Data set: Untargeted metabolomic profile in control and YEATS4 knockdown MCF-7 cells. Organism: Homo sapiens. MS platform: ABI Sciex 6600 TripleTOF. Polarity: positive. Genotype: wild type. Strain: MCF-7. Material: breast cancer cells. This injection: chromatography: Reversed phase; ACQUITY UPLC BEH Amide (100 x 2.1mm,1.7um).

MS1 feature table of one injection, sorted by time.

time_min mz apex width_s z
5.60 557.893 3.0e3 6 -
5.60 481.446 3.0e3 5 -
5.60 916.921 2.9e3 6 -
5.60 427.004 2.8e3 8 -
5.60 628.420 2.5e3 5 -
5.60 710.423 2.4e3 5 2
5.60 663.861 2.0e3 6 -
5.61 646.941 1.3e4 6 -
5.61 504.907 1.3e4 8 -
5.61 520.941 1.2e4 8 -
5.61 376.957 1.2e4 7 -
5.61 564.932 6.3e3 7 -
5.61 460.942 6.1e3 8 -
5.61 542.948 5.5e3 6 -
5.61 624.956 5.5e3 6 -
5.61 774.890 5.5e3 6 -
5.61 812.932 5.4e3 6 -
5.61 482.925 5.3e3 8 -
5.61 648.918 5.1e3 4 -
5.61 752.907 4.8e3 6 -
5.61 834.916 4.6e3 6 -
5.61 730.924 4.5e3 7 -
5.61 692.883 4.3e3 7 -
5.61 894.939 4.2e3 6 -
5.61 463.905 4.1e3 6 -
5.61 680.900 4.1e3 5 -
5.61 598.895 4.1e3 6 -
5.61 669.917 3.9e3 8 -
5.61 84.966 3.8e3 10 -
5.61 651.881 3.8e3 6 -
5.61 733.891 3.5e3 5 -
5.61 528.869 3.4e3 4 -
5.61 788.969 3.4e3 6 -
5.61 670.901 3.4e3 6 -
5.61 546.904 3.0e3 6 -
5.61 301.153 2.9e3 14 -
5.61 790.925 2.9e3 6 -
5.61 814.910 2.9e3 3 -
5.61 493.918 2.7e3 5 -
5.61 566.912 2.6e3 8 -
5.61 734.880 2.6e3 6 -
5.61 815.895 2.5e3 4 -
5.61 587.416 2.2e3 5 2
5.62 438.933 1.2e4 8 -
5.62 210.964 1.1e4 8 -
5.62 422.901 9.9e3 5 -
5.62 446.865 8.6e3 4 -
5.62 356.927 8.6e3 4 -
5.62 400.918 7.5e3 4 -
5.62 344.998 6.7e3 8 -
5.62 262.991 6.1e3 11 -
5.62 610.877 4.7e3 8 -
5.62 484.906 3.4e3 5 -
5.62 544.902 3.2e3 8 -
5.62 708.916 3.1e3 6 -
5.62 464.898 3.0e3 3 -
5.62 570.871 2.9e3 3 -
5.62 378.935 2.7e3 3 -
5.62 223.996 2.1e3 4 -
5.62 252.937 2.1e3 5 -
5.64 173.035 9.3e3 3 -
5.64 168.951 8.8e3 6 -
5.64 340.896 8.8e3 4 -
5.64 318.912 7.9e3 4 -
5.64 402.899 4.7e3 4 -
5.64 954.727 4.0e3 3 -
5.64 380.889 3.4e3 3 -
5.64 424.880 3.2e3 3 -
5.64 296.930 2.8e3 4 -
5.64 659.971 2.7e3 3 -
5.64 345.962 1.9e3 4 -
5.64 302.986 1.8e3 5 -
5.65 347.976 1.1e4 3 -
5.65 495.958 6.3e3 3 -
5.65 413.952 6.3e3 3 -
5.65 471.995 6.2e3 3 -
5.65 429.983 5.7e3 3 -
5.65 577.965 3.6e3 3 -
5.65 160.000 3.2e3 3 -
5.65 141.989 3.2e3 6 -
5.65 261.052 3.0e3 4 -
5.65 519.923 2.9e3 4 -
5.65 535.951 2.9e3 2 -
5.65 511.989 2.8e3 2 -
5.65 305.081 2.7e3 6 -
5.65 151.053 2.6e3 3 -
5.65 601.926 2.4e3 2 -
5.65 473.976 2.2e3 2 -
5.65 625.890 2.0e3 2 -
5.65 543.881 1.9e3 2 -
5.65 391.967 1.9e3 3 -
5.65 641.920 1.6e3 2 -
5.65 180.984 1.6e3 10 -
5.65 559.915 1.5e3 3 -
5.65 531.035 1.4e3 3 -
5.65 667.888 1.3e3 3 -
5.65 145.110 1.3e3 3 -
5.65 387.087 1.2e3 9 -
5.66 331.945 1.1e4 3 -
5.66 389.987 6.3e3 4 -
